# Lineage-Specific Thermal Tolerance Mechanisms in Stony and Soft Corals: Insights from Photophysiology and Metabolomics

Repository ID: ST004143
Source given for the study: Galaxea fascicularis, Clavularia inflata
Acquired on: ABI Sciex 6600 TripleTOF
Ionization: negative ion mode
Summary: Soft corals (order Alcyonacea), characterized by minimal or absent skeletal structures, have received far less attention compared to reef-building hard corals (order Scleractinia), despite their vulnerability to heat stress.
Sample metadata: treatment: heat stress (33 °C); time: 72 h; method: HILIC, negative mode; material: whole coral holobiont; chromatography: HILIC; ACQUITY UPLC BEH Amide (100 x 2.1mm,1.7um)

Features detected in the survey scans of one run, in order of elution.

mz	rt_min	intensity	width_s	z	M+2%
1179.700	3.16	3.8e3	4	-	-
562.347	3.16	3.0e3	4	-	-
140.034	3.16	3.0e3	3	-	-
372.159	3.16	2.7e3	4	-	-
598.316	3.16	2.3e3	5	-	-
954.492	3.16	2.0e3	6	-	-
936.507	3.16	1.8e3	5	-	-
622.364	3.17	3.0e4	5	1	-
538.645	3.17	1.8e4	4	1	-
523.347	3.17	1.4e4	4	1	-
243.134	3.17	1.2e4	2	-	-
631.306	3.17	1.1e4	6	1	-
638.337	3.17	4.7e3	6	-	-
1163.726	3.17	2.6e3	4	-	-
420.056	3.17	2.0e3	5	-	-
526.345	3.18	3.0e4	4	-	-
395.254	3.18	2.6e4	5	1	-
527.346	3.18	2.0e4	5	-	-
377.246	3.18	5.4e3	4	-	-
780.348	3.18	4.6e3	4	-	-
526.312	3.19	7.3e3	4	-	-
985.513	3.19	3.0e3	5	-	-
437.080	3.19	1.8e3	5	-	-
449.240	3.19	1.8e3	5	-	-
538.347	3.20	3.0e4	4	1	-
1055.733	3.20	2.7e4	6	1	55
548.321	3.20	2.0e4	3	1	-
624.315	3.20	1.9e4	3	1	-
608.337	3.20	1.8e4	3	1	36
922.499	3.20	1.6e4	6	-	-
945.663	3.20	1.6e4	5	1	-
919.649	3.20	1.3e4	3	1	-
933.659	3.20	1.3e4	3	-	-
694.302	3.20	1.1e4	3	1	-
159.092	3.20	1.1e4	3	-	-
463.252	3.20	1.0e4	4	-	-
1082.751	3.20	8.7e3	3	1	-
881.464	3.20	8.4e3	7	1	-
221.066	3.20	6.6e3	44	-	-
1019.763	3.20	5.8e3	4	-	-
464.846	3.20	5.3e3	5	1	-
390.168	3.20	4.9e3	3	-	-
344.217	3.20	4.9e3	6	-	-
548.268	3.20	4.4e3	3	-	-
399.259	3.20	4.4e3	6	-	-
422.191	3.20	4.3e3	3	-	-
364.185	3.20	4.3e3	4	-	-
706.306	3.20	4.2e3	4	-	-
534.258	3.20	4.1e3	3	-	-
564.296	3.20	3.7e3	5	-	-
764.368	3.20	2.6e3	6	-	-
419.226	3.20	2.5e3	5	-	-
953.486	3.20	2.5e3	6	-	-
1081.520	3.20	2.4e3	6	-	-
691.326	3.20	2.2e3	4	-	-
129.019	3.20	2.2e3	6	-	-
982.519	3.20	2.1e3	8	-	-
187.022	3.20	2.1e3	10	-	-
559.242	3.20	1.9e3	5	-	-
161.045	3.21	1.0e4	41	1	-
461.240	3.21	8.8e3	4	-	-
484.312	3.21	8.3e3	5	1	-
429.269	3.21	7.7e3	4	1	-
606.321	3.21	7.5e3	3	1	-
514.320	3.21	6.7e3	4	1	-
424.152	3.21	6.3e3	3	-	-
905.631	3.21	6.3e3	3	-	-
931.649	3.21	5.2e3	4	-	-
292.047	3.21	5.2e3	3	-	-
991.478	3.21	4.3e3	4	-	-
300.191	3.21	2.5e3	4	-	-
684.423	3.21	2.5e3	5	1	-
210.043	3.21	2.4e3	3	-	-
655.301	3.21	2.0e3	4	-	-
452.308	3.22	2.4e4	4	1	-
622.299	3.22	8.2e3	4	-	-
546.304	3.22	6.4e3	4	-	-
618.346	3.22	6.0e3	3	1	-
450.258	3.22	4.9e3	4	-	-
406.163	3.22	4.8e3	3	-	-
955.502	3.22	4.7e3	8	1	-
971.496	3.22	2.2e3	6	-	-
148.007	3.23	2.6e4	4	1	6
671.509	3.23	8.1e3	4	1	-
469.097	3.23	6.0e3	6	1	-
690.439	3.23	5.7e3	3	1	-
462.293	3.23	4.7e3	4	-	-
413.239	3.23	4.2e3	4	-	-
1018.495	3.23	3.8e3	3	1	-
228.993	3.23	3.3e3	8	-	-
408.162	3.23	2.8e3	4	-	-
318.999	3.23	2.7e3	3	-	-
226.011	3.23	2.5e3	8	-	-
239.074	3.23	2.5e3	31	-	-
451.088	3.23	2.4e3	4	-	-
229.997	3.23	2.2e3	3	-	-
328.067	3.23	2.1e3	4	-	-
652.365	3.25	2.3e4	4	1	11
512.332	3.25	1.9e4	4	1	-
143.070	3.25	7.2e3	4	-	-
300.038	3.25	4.9e3	4	-	-
662.298	3.25	3.0e3	3	-	-
460.279	3.25	2.6e3	4	-	-
123.902	3.25	1.8e3	26	-	-
520.291	3.26	2.0e4	3	1	16
596.284	3.26	1.9e4	3	1	-
580.306	3.26	1.8e4	4	1	29
877.602	3.26	1.0e4	3	-	-
433.243	3.26	7.0e3	6	-	-
678.278	3.26	5.2e3	4	1	-
536.264	3.26	4.6e3	4	-	-
436.905	3.26	4.1e3	4	1	-
261.090	3.26	2.1e3	3	-	-
159.030	3.26	1.8e3	13	-	-
349.076	3.27	1.3e4	3	1	-
157.123	3.27	4.0e3	77	-	-
219.175	3.27	3.8e3	68	-	-
250.144	3.27	3.3e3	105	-	-
254.015	3.27	2.2e3	30	-	-
241.180	3.29	4.9e3	6	1	-
598.392	3.29	4.1e3	5	-	-
243.196	3.29	3.8e3	3	-	-
501.021	3.29	2.0e3	7	-	-
249.974	3.30	1.9e4	78	-	-
244.029	3.31	5.3e3	3	-	-
725.372	3.32	1.7e4	4	1	-
147.029	3.32	6.4e3	10	-	-
226.082	3.32	4.8e3	6	1	-
200.038	3.32	3.9e3	3	-	-
311.036	3.32	3.7e3	3	-	-
761.344	3.32	2.7e3	4	-	-
785.393	3.33	2.7e4	4	1	11
626.353	3.33	2.0e3	6	1	-
626.349	3.34	3.0e3	6	1	-
523.146	3.35	7.8e3	9	1	-
318.995	3.35	2.9e3	9	-	-
233.154	3.35	2.3e3	85	-	-
328.283	3.35	2.2e3	4	-	-
262.987	3.35	1.8e3	75	-	-
229.180	3.36	2.6e4	4	1	-
259.013	3.36	3.2e3	8	-	-
432.294	3.36	2.8e3	3	-	-
372.273	3.36	1.9e3	3	-	-
453.262	3.37	4.4e3	4	1	-
346.870	3.37	2.0e3	19	-	-
78.035	3.40	1.3e4	3	-	-
264.036	3.40	9.0e3	3	1	17
280.013	3.40	8.5e3	3	-	-
677.370	3.40	7.0e3	4	1	-
261.028	3.40	3.3e3	4	-	-
668.362	3.40	3.3e3	4	1	-
972.622	3.41	1.5e4	4	1	19
713.392	3.41	1.4e4	5	1	9
653.371	3.41	1.4e4	6	1	-
796.372	3.41	1.3e4	3	1	28
302.087	3.41	9.2e3	4	1	-
829.349	3.41	8.9e3	3	1	89
354.030	3.41	8.6e3	4	-	-
975.597	3.41	7.7e3	3	1	-
948.580	3.41	6.3e3	3	1	50
745.362	3.41	4.9e3	4	1	17
685.341	3.41	3.7e3	4	-	-
307.035	3.41	3.6e3	3	-	-
422.025	3.41	2.7e3	4	-	-
788.369	3.41	2.4e3	4	1	-
238.992	3.41	2.2e3	9	-	-
180.033	3.41	1.9e3	6	-	-
794.357	3.41	1.9e3	3	-	-
399.259	3.42	1.2e4	4	1	-
325.106	3.42	7.0e3	3	-	-
242.051	3.42	4.5e3	33	-	-
204.027	3.42	4.3e3	17	-	-
689.344	3.42	4.0e3	3	-	-
248.016	3.42	3.6e3	6	-	-
816.361	3.42	3.4e3	4	1	-
168.032	3.42	3.0e3	3	-	-
462.255	3.42	2.7e3	3	-	-
469.098	3.42	2.6e3	4	-	-
910.584	3.42	2.4e3	3	-	-
238.989	3.42	2.4e3	34	-	-
821.375	3.42	2.3e3	3	-	-
346.035	3.42	2.2e3	6	-	-
101.024	3.42	2.1e3	22	-	-
891.353	3.42	1.9e3	5	1	-
309.014	3.42	1.8e3	5	-	-
837.327	3.42	1.8e3	8	-	-
672.407	3.43	2.1e4	4	-	-
755.332	3.43	2.0e4	4	1	28
762.352	3.43	1.1e4	4	1	-
707.301	3.43	8.9e3	4	1	-
714.352	3.43	8.2e3	3	-	-
815.360	3.43	6.9e3	4	1	25
108.020	3.43	5.8e3	6	-	-
719.347	3.43	4.7e3	4	-	-
825.380	3.43	4.1e3	4	1	-
720.345	3.43	3.6e3	3	1	-
753.317	3.43	2.4e3	8	-	-
417.180	3.43	2.4e3	4	-	-
429.269	3.43	2.4e3	4	-	-
939.494	3.43	1.7e3	5	-	-
699.357	3.44	2.8e4	3	1	9
759.378	3.44	2.6e4	4	1	16
711.373	3.44	2.1e4	4	1	-
651.356	3.44	2.0e4	4	1	-
771.308	3.44	5.3e3	4	1	-
687.331	3.44	5.2e3	3	-	-
231.017	3.44	2.6e3	2	-	-
695.313	3.44	2.4e3	4	1	-
939.503	3.44	2.1e3	6	-	-
266.150	3.44	1.9e3	36	-	-
853.303	3.44	1.9e3	4	1	-
229.082	3.45	8.8e3	3	1	-
267.073	3.45	4.3e3	6	-	-
216.033	3.47	8.0e3	4	-	-
650.347	3.47	1.9e3	6	-	-
301.026	3.48	1.0e4	51	-	-
319.001	3.48	2.3e3	9	-	-
343.035	3.49	1.6e4	51	-	-
707.345	3.50	2.7e4	4	1	-
647.326	3.50	2.4e4	3	1	-
236.991	3.50	9.8e3	51	-	-
685.357	3.50	7.6e3	4	1	-
345.034	3.50	6.2e3	51	-	-
625.342	3.50	5.9e3	4	1	-
303.024	3.50	3.6e3	51	-	-
283.027	3.50	3.6e3	51	-	-
683.301	3.50	3.0e3	4	-	-
241.083	3.50	2.9e3	3	-	-
304.048	3.50	2.9e3	3	-	-
514.322	3.51	6.7e3	4	1	-
191.055	3.51	3.1e3	4	-	-
299.004	3.51	2.6e3	50	-	-
485.259	3.52	5.2e3	5	1	-
705.328	3.52	3.0e3	4	-	-
218.006	3.53	1.6e4	51	-	-
676.424	3.53	4.5e3	4	1	-
645.308	3.53	2.3e3	4	-	-
61.989	3.55	3.0e4	67	-	-
394.160	3.55	1.1e4	5	1	-
196.028	3.57	6.8e3	3	-	-
346.035	3.57	1.8e3	14	-	-
359.013	3.58	3.3e4	51	1	20
344.037	3.58	6.0e3	51	-	-
219.005	3.58	5.9e3	51	-	-
302.027	3.58	3.3e3	39	-	-
790.521	3.58	3.2e3	3	1	-
517.000	3.58	2.5e3	32	1	-
375.994	3.58	2.1e3	32	-	-
318.005	3.58	2.0e3	31	-	-
459.012	3.58	1.9e3	31	-	-
280.048	3.59	1.4e4	3	1	-
157.035	3.59	4.0e3	51	-	-
318.998	3.59	3.0e3	22	-	-
501.024	3.59	2.7e3	25	1	39
374.991	3.61	1.8e4	50	-	-
220.995	3.61	6.4e3	51	-	-
301.091	3.61	2.2e3	4	-	-
182.048	3.62	6.3e3	4	-	-
187.009	3.64	3.2e3	4	-	-
202.986	3.64	2.7e3	6	-	-
345.000	3.64	2.0e3	2	-	-
136.076	3.65	8.5e3	4	-	-
150.042	3.65	4.3e3	5	-	-
202.988	3.65	2.5e3	6	-	-
337.905	3.66	2.7e3	6	-	-
565.325	3.66	2.4e3	4	-	-
654.284	3.66	2.1e3	5	-	-
670.265	3.66	2.0e3	5	1	-
235.108	3.66	1.8e3	4	-	-
129.019	3.67	9.3e3	4	-	-
312.074	3.67	4.5e3	4	-	-
174.016	3.67	4.1e3	4	-	-
415.253	3.67	1.9e3	6	-	-
203.023	3.68	3.1e4	56	-	-
557.327	3.68	2.8e4	5	1	6
317.003	3.68	8.7e3	49	-	-
1179.625	3.69	4.4e3	5	1	33
570.279	3.69	3.9e3	4	-	-
687.318	3.69	2.5e3	3	-	-
1119.601	3.70	3.7e3	4	1	-
405.212	3.70	1.8e3	5	-	-
725.279	3.71	3.3e3	4	1	-
1153.612	3.72	3.6e3	4	1	52
801.275	3.72	1.9e3	3	-	-
261.123	3.73	3.6e3	4	-	-
715.762	3.73	2.3e3	2	-	-
1097.616	3.73	1.7e3	4	1	-
792.500	3.74	3.8e3	3	1	-
1093.591	3.74	2.9e3	6	1	-
1157.639	3.74	2.8e3	3	-	-
280.048	3.75	1.2e4	4	-	-
599.317	3.76	5.2e3	4	-	-
1071.604	3.76	4.5e3	2	-	-
550.310	3.76	4.2e3	4	1	-
574.305	3.76	4.2e3	4	-	-
552.326	3.76	3.9e3	4	1	-
1073.623	3.76	3.8e3	4	1	68
568.264	3.78	7.0e3	5	1	-
1133.637	3.78	4.5e3	3	1	-
1131.624	3.78	4.4e3	3	1	-
1077.650	3.78	3.8e3	3	-	-
1139.686	3.78	3.7e3	4	-	-
1079.665	3.78	3.5e3	2	-	-
182.012	3.78	1.9e3	4	-	-
234.043	3.79	1.1e4	7	1	-
216.033	3.79	5.4e3	6	-	-
1137.671	3.79	5.2e3	3	1	-
601.353	3.80	2.5e3	6	-	-
1051.638	3.81	3.5e4	3	1	25
1111.658	3.81	3.3e4	4	1	26
1049.624	3.81	7.1e3	3	1	-
1109.641	3.81	6.9e3	4	1	-
1081.795	3.81	4.6e3	4	1	23
469.098	3.81	4.5e3	7	1	-
606.288	3.81	2.9e3	4	1	-
274.042	3.81	2.5e3	6	-	-
787.433	3.82	2.8e3	2	-	-
202.053	3.82	2.6e3	7	-	-
229.050	3.82	2.2e3	7	-	-
622.263	3.82	2.2e3	4	1	-
522.281	3.83	2.4e4	4	1	-
431.228	3.83	1.9e4	4	1	-
166.053	3.83	1.6e4	6	1	-
228.062	3.83	1.1e4	4	-	-
106.981	3.83	6.1e3	6	-	-
257.060	3.83	5.8e3	4	-	-
303.064	3.83	5.7e3	6	-	-
395.100	3.83	5.0e3	2	-	-
264.969	3.83	4.5e3	6	-	-
627.347	3.83	4.5e3	4	-	-
562.174	3.83	3.5e3	4	1	14
613.319	3.83	3.4e3	6	1	-
304.053	3.83	3.2e3	4	1	-
147.029	3.83	3.0e3	6	-	-
79.957	3.83	2.7e3	6	-	-
729.238	3.83	2.3e3	3	-	-
387.222	3.83	2.0e3	6	-	-
413.103	3.83	1.9e3	6	1	-
393.136	3.83	1.9e3	4	-	-
1025.621	3.84	3.0e4	2	1	13
1085.641	3.84	2.7e4	3	1	22
1023.606	3.84	1.3e4	2	1	-
1083.630	3.84	1.3e4	3	1	-
136.991	3.84	7.7e3	6	-	-
141.016	3.84	6.9e3	51	1	-
242.077	3.84	6.7e3	7	-	-
265.049	3.84	4.9e3	5	-	-
368.085	3.84	4.1e3	5	1	17
560.195	3.84	4.0e3	4	-	-
246.043	3.84	3.5e3	6	1	-
196.063	3.84	3.4e3	5	-	-
227.139	3.84	2.9e3	6	-	-
426.105	3.84	2.7e3	6	-	-
197.014	3.84	2.1e3	6	-	-
294.980	3.84	2.0e3	7	-	-
510.318	3.85	8.0e3	5	1	-
200.165	3.85	4.5e3	3	-	-
158.118	3.85	4.2e3	3	-	-
338.076	3.85	3.2e3	6	1	26
101.061	3.85	2.1e3	4	-	-
628.364	3.87	3.0e4	5	1	7
508.302	3.87	9.0e3	4	1	-
454.276	3.87	4.7e3	4	1	-
788.420	3.87	3.8e3	3	-	-
259.059	3.87	3.8e3	6	-	-
997.595	3.87	3.5e3	3	1	-
1057.612	3.87	3.2e3	3	1	-
619.306	3.87	3.0e3	5	-	-
243.063	3.87	2.3e3	4	-	-
681.310	3.88	3.4e3	3	1	-
358.175	3.88	3.0e3	4	-	-
281.033	3.88	2.9e3	6	-	-
231.134	3.88	2.3e3	6	-	-
258.056	3.88	1.9e3	3	-	-
263.022	3.88	1.8e3	8	-	-
597.303	3.89	1.6e4	3	1	-
318.996	3.89	2.4e3	7	-	-
581.312	3.89	1.9e3	3	-	-
548.296	3.90	1.7e4	3	1	-
482.286	3.91	2.8e3	4	1	-
828.480	3.92	7.9e3	4	1	10
571.286	3.94	1.3e4	2	-	-
989.672	3.94	6.9e3	3	1	-
1154.615	3.94	2.6e3	3	1	-
705.329	3.96	3.4e3	6	1	-
401.239	3.97	7.5e3	4	1	-
557.310	3.97	1.8e3	3	-	-
167.013	3.97	1.8e3	9	-	-
712.325	3.99	1.7e3	4	1	-
332.981	4.01	4.4e3	11	-	-
699.192	4.02	7.7e3	4	1	-
639.168	4.02	6.6e3	3	1	24
274.993	4.02	3.1e3	12	-	-
259.012	4.03	3.3e4	3	1	-
333.047	4.03	1.3e4	2	1	-
268.996	4.03	3.5e3	2	-	-
469.098	4.04	1.9e3	4	1	-
594.360	4.06	1.4e4	3	1	-
657.356	4.06	4.1e3	3	1	-
337.904	4.07	4.6e3	6	-	-
